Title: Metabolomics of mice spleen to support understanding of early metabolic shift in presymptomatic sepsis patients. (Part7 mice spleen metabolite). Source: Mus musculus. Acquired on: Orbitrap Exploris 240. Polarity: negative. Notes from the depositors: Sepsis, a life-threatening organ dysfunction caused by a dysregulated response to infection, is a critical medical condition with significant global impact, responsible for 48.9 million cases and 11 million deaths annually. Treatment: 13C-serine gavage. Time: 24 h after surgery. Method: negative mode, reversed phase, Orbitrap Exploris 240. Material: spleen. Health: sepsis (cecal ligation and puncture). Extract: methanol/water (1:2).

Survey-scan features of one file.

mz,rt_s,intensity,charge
314.134,379,1.2e5,-
359.114,379,1.2e5,-
333.077,379,1.1e5,-
342.122,379,9.6e4,-
312.078,379,9.4e4,-
571.213,379,9.2e4,-
318.044,379,8.9e4,-
465.055,379,6.7e4,-
434.203,379,6.2e4,-
596.306,380,3.9e5,1
314.209,380,3.8e5,-
608.367,380,3.6e5,1
523.314,380,2.9e5,-
328.073,380,2.2e5,-
796.414,380,2.2e5,-
760.437,380,1.7e5,-
389.186,380,1.5e5,-
806.442,380,1.5e5,-
497.244,380,1.3e5,-
320.162,380,1.2e5,-
458.299,380,1.1e5,-
741.404,380,7.7e4,-
442.066,380,6.8e4,-
328.188,380,6.5e4,-
891.442,380,6.5e4,-
834.402,381,4.0e5,2
859.444,381,2.6e5,2
727.336,381,2.5e5,2
560.367,381,2.0e5,-
480.208,381,1.4e5,-
492.197,381,1.3e5,-
428.200,381,7.6e4,-
387.056,381,7.0e4,-
290.115,381,5.2e5,-
691.817,381,3.0e5,2
121.029,381,1.7e5,-
380.183,381,1.4e5,-
476.216,381,9.1e4,-
383.230,381,7.4e4,-
165.019,382,3.4e5,1
493.304,382,3.2e5,-
505.192,382,2.9e5,1
625.819,382,2.7e5,2
427.176,382,2.3e5,-
636.306,382,1.3e5,-
454.195,382,1.2e5,-
491.226,382,1.2e5,-
498.341,382,9.1e4,-
429.172,382,6.8e4,-
402.178,383,5.2e5,1
317.126,383,4.4e5,1
481.278,383,3.7e5,-
408.063,383,3.4e5,-
527.285,383,3.0e5,-
679.822,383,3.0e5,2
544.274,383,2.9e5,1
260.104,383,2.5e5,-
398.034,383,2.0e5,-
762.429,383,1.6e5,-
540.262,383,1.4e5,-
691.392,383,1.4e5,-
485.223,383,1.3e5,-
259.130,383,1.3e5,-
516.172,383,9.3e4,-
772.458,383,9.2e4,-
407.207,383,8.5e4,-
698.379,383,8.3e4,-
718.411,383,7.5e4,-
855.460,383,7.5e4,2
377.133,383,7.3e4,-
364.188,383,3.6e5,1
331.141,383,2.3e5,-
346.180,383,2.2e5,-
648.301,383,1.5e5,2
948.955,383,1.2e5,2
803.367,383,1.1e5,2
528.268,383,1.0e5,-
478.181,383,6.6e4,-
261.088,384,5.2e5,-
376.209,384,3.6e5,-
330.204,384,2.8e5,-
393.199,384,2.1e5,1
473.208,384,1.5e5,-
401.204,384,1.4e5,-
438.037,384,1.2e5,-
407.107,384,8.9e4,-
458.212,384,6.3e4,-
437.252,384,6.1e4,-
344.219,385,4.5e5,1
772.845,385,2.5e5,2
419.042,385,2.2e5,-
913.436,385,1.0e5,2
374.045,385,9.0e4,-
507.286,385,8.6e4,-
456.295,385,8.1e4,-
340.118,385,5.0e5,1
539.258,385,4.0e5,-
304.130,385,3.9e5,1
690.348,385,3.5e5,1
406.050,385,2.6e5,-
